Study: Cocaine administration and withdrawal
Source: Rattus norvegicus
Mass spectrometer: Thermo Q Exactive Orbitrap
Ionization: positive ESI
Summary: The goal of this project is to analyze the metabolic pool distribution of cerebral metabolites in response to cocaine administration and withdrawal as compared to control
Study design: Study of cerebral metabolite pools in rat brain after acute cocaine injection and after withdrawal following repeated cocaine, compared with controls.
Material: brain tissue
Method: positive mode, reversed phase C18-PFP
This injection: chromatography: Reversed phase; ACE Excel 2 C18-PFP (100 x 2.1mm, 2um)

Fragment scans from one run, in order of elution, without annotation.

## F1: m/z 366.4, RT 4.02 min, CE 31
264.2 9
292.3 5
293.3 7
305.3 5
320.3 100
321.3 21
322.3 7

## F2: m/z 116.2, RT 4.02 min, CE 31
70.1 100
84.1 8

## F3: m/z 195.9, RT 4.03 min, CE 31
89.0 4
133.1 4
134.1 6
135.2 7
137.1 8
149.2 4
150.1 4
151.1 4
154.1 13
163.2 31
164.0 100
177.1 16
178.1 18
179.0 4

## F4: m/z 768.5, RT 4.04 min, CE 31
399.4 6
521.5 40
522.3 5
555.3 13
574.8 35
578.1 37
579.2 12
622.4 11
631.3 100
707.3 26
708.4 8
724.6 24
730.5 7
756.3 11

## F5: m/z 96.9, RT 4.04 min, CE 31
55.0 52
68.2 26
69.1 100
79.2 20
80.2 10
97.1 7

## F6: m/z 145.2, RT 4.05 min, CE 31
85.1 100
86.1 6
99.1 3
103.1 5
127.0 48

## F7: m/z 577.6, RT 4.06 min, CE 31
177.0 9
221.2 16
229.7 18
251.8 21
265.0 7
273.5 24
295.5 19
317.6 11
502.9 8
515.5 8
524.8 20
546.6 18
559.6 11
560.3 100

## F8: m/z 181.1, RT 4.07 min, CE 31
132.3 5
133.1 57
134.1 100
135.1 23
149.0 14
161.1 2
162.1 4
163.1 4

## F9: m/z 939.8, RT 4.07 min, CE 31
836.9 49
871.6 52
880.5 81
902.3 39
911.0 43
916.2 98
917.4 100
918.4 67
919.2 43
920.1 51
920.7 75
921.6 39
923.7 48
928.8 63

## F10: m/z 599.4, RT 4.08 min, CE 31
221.0 21
229.7 17
243.2 12
251.6 27
265.1 11
273.5 25
295.6 16
317.6 11
353.1 8
493.6 8
546.8 25
568.9 29
581.6 10
582.4 100

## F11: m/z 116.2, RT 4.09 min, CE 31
70.1 100
84.1 9

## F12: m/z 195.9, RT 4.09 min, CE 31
133.2 4
134.1 10
135.2 9
137.2 6
150.2 4
151.1 13
154.1 9
163.3 21
164.0 100
167.1 5
168.2 5
177.0 9
178.1 11
179.0 4

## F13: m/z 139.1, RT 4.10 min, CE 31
69.1 100
83.1 13
93.1 3
95.1 8
97.1 6
107.1 8
111.2 2
121.1 53
139.1 6

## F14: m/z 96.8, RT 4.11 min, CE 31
55.1 31
67.2 10
67.9 2
69.2 100
79.1 74
83.1 11
97.1 15

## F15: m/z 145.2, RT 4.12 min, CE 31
85.1 100
86.2 6
99.1 4
103.1 6
127.1 56

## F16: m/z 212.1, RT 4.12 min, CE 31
119.2 3
149.1 4
151.1 4
160.1 3
166.1 2
179.1 3
183.1 4
193.1 12
194.3 14
195.1 100

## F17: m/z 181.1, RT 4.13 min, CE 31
132.3 4
133.2 59
134.1 100
135.1 21
149.1 14
160.9 2
162.0 4
163.1 4

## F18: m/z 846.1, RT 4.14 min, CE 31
538.1 42
742.6 39
787.7 38
789.9 39
813.2 37
823.9 57
826.1 77
827.0 56
828.3 56
829.8 72
830.6 62
832.2 100
833.1 36
834.1 49

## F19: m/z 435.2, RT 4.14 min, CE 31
423.7 100

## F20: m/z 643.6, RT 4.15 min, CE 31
221.1 26
229.5 23
251.7 34
265.0 13
273.5 24
295.3 24
317.4 14
353.0 15
582.1 18
590.7 29
591.3 13
613.0 36
626.2 100
626.8 22

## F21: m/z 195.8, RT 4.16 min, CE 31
133.2 3
134.1 58
135.1 30
136.1 4
137.1 5
149.2 3
151.1 3
154.1 9
163.3 23
164.0 100
168.2 2
177.1 11
178.0 12
179.0 4

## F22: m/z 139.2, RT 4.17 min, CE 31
69.1 100
70.1 2
81.1 3
83.1 17
93.1 4
95.1 9
97.2 6
107.1 15
111.1 3
121.1 80
122.1 3
125.0 3
139.1 10

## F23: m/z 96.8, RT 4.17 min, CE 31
55.2 30
69.0 100
79.1 39
81.4 4
97.0 3

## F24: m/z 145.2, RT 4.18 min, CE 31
85.1 100
86.1 6
99.1 3
103.1 5
127.0 49

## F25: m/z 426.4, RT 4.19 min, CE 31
306.3 2
324.3 9
352.4 2
365.3 4
380.3 100
381.3 24
382.4 16
383.4 3

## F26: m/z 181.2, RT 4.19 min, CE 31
132.3 5
133.2 61
134.1 100
135.1 23
136.1 2
149.0 17
162.1 4
163.1 4

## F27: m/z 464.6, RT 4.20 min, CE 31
453.0 100

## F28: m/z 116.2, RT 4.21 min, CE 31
70.1 100
84.0 10

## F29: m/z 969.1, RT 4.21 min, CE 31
867.1 24
917.9 48
923.8 27
924.6 25
938.2 26
939.2 33
940.3 47
941.2 50
946.0 47
947.1 52
952.6 100
953.6 52
954.6 69
955.6 36

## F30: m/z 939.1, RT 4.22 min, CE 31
872.0 62
877.8 48
893.7 100
894.6 51
895.5 44
901.6 62
906.0 55
909.3 72
910.6 60
919.7 64
920.5 62
921.4 69
922.0 62
923.7 53

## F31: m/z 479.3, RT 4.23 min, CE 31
335.2 2
467.7 100

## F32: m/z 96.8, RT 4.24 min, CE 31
55.2 100
56.2 13
68.5 37
69.2 89
79.2 53
81.3 13

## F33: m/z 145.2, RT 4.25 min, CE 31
85.1 100
86.1 7
99.1 3
103.1 5
127.1 51

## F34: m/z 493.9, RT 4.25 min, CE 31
221.1 2
251.5 2
273.6 2
295.5 2
305.9 2
320.4 2
335.2 3
473.3 2
482.3 100

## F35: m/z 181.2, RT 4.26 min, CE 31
132.2 4
133.1 55
134.1 100
135.1 26
136.2 2
149.0 16
162.1 4
163.1 3

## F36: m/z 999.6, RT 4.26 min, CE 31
557.9 5
870.6 6
876.0 10
917.7 8
918.4 6
932.5 53
934.6 9
949.5 18
950.6 5
955.6 100
957.5 4
975.7 4
980.9 5
981.9 4

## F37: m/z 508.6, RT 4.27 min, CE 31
221.1 2
229.6 3
251.7 4
273.6 3
291.2 3
295.5 3
305.8 2
320.5 3
335.2 2
349.8 3
379.0 2
467.7 2
497.1 100

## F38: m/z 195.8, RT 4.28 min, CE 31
134.2 3
137.1 6
138.2 4
149.2 4
151.1 4
153.2 4
154.1 9
163.3 25
164.0 100
167.2 4
168.2 3
177.1 13
178.1 13
179.1 3

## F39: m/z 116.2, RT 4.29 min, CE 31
70.1 100
84.0 9

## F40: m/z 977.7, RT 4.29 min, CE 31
765.0 45
886.5 38
917.2 39
918.0 57
932.3 72
944.2 31
947.5 39
949.8 97
954.8 31
958.2 31
959.4 100
961.1 31
963.5 36
964.2 41

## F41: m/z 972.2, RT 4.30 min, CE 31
827.8 33
883.2 53
889.1 41
891.0 50
903.0 33
918.1 54
922.2 41
927.0 63
927.8 100
938.0 71
938.8 42
947.2 47
949.7 77
951.6 41

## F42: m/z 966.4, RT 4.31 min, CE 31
501.2 4
557.9 7
806.4 6
826.3 6
870.5 5
874.1 4
879.0 3
883.0 48
884.9 14
888.5 3
916.6 31
922.5 100
934.5 12
936.1 4

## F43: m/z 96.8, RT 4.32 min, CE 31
55.1 99
57.3 6
68.9 100
79.2 77
80.1 10

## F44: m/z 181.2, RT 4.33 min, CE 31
95.2 9
107.1 12
121.2 6
123.2 5
133.1 59
134.1 100
135.1 85
136.2 5
139.1 8
145.1 12
149.0 20
162.2 5
163.1 55
164.2 5

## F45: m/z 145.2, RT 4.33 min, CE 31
85.1 100
86.1 6
99.2 3
103.2 4
127.1 49

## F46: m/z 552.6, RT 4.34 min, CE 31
221.2 6
229.5 5
243.2 4
251.6 6
273.7 7
291.1 5
300.2 4
305.9 7
320.4 6
335.3 7
349.8 4
517.5 4
532.0 4
541.0 100

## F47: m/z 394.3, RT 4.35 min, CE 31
173.1 22
208.1 21
239.1 9
257.1 17
274.2 22
275.1 6
292.2 26
293.3 5
302.2 15
320.2 8
331.2 14
332.2 4
348.2 100
349.3 20

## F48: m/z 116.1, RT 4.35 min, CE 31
70.1 100
84.1 10

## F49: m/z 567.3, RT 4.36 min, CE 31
221.1 6
229.5 6
251.5 8
273.5 6
295.6 5
305.9 9
317.4 5
320.5 8
335.1 9
349.8 6
532.0 6
546.7 6
549.5 5
555.7 100

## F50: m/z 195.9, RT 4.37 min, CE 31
89.1 2
133.1 2
135.1 3
137.1 3
149.2 2
151.0 3
153.1 2
154.1 8
163.9 100
167.2 3
168.2 2
177.1 8
178.1 10
179.1 3

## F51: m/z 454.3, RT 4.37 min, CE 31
308.3 4
319.3 19
320.4 5
337.3 4
352.3 13
363.3 27
364.3 46
365.3 10
366.4 4
392.4 4
408.3 100
409.3 28
410.3 86
411.4 20

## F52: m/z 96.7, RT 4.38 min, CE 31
55.1 56
68.3 4
69.0 100
79.2 57
96.9 4

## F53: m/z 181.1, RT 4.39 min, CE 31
132.3 5
133.2 63
134.1 100
135.1 24
149.0 19
162.1 4
163.1 6

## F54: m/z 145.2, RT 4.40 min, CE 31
85.1 100
86.1 6
99.1 3
103.2 5
127.1 47

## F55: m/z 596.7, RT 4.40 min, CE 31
221.2 12
229.6 9
251.5 8
273.5 13
295.9 8
300.3 7
305.8 9
320.4 10
335.2 12
349.8 10
364.5 8
561.4 9
576.1 13
585.1 100

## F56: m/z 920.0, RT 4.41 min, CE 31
829.1 41
836.8 49
837.5 44
852.9 48
874.8 100
875.8 78
878.0 47
897.2 53
900.8 87
901.6 34
903.9 59
904.6 35
905.7 33
909.7 61

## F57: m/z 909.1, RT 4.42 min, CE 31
507.2 7
542.3 12
572.8 6
725.3 5
777.3 7
790.8 45
827.4 14
841.5 11
842.5 11
859.0 21
863.9 8
865.0 100
877.0 9
890.2 19

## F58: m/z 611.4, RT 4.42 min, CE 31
221.2 26
229.7 13
243.1 12
251.6 21
273.4 21
285.6 12
320.4 14
335.1 12
349.6 14
355.0 14
570.3 15
576.1 15
590.9 16
599.7 100

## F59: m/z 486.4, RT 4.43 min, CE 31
166.2 3
319.3 12
392.3 45
393.3 5
424.3 37
425.3 4
454.3 100
455.3 11
476.3 17

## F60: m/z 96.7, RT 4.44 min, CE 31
55.3 52
67.2 3
69.2 100
79.0 36
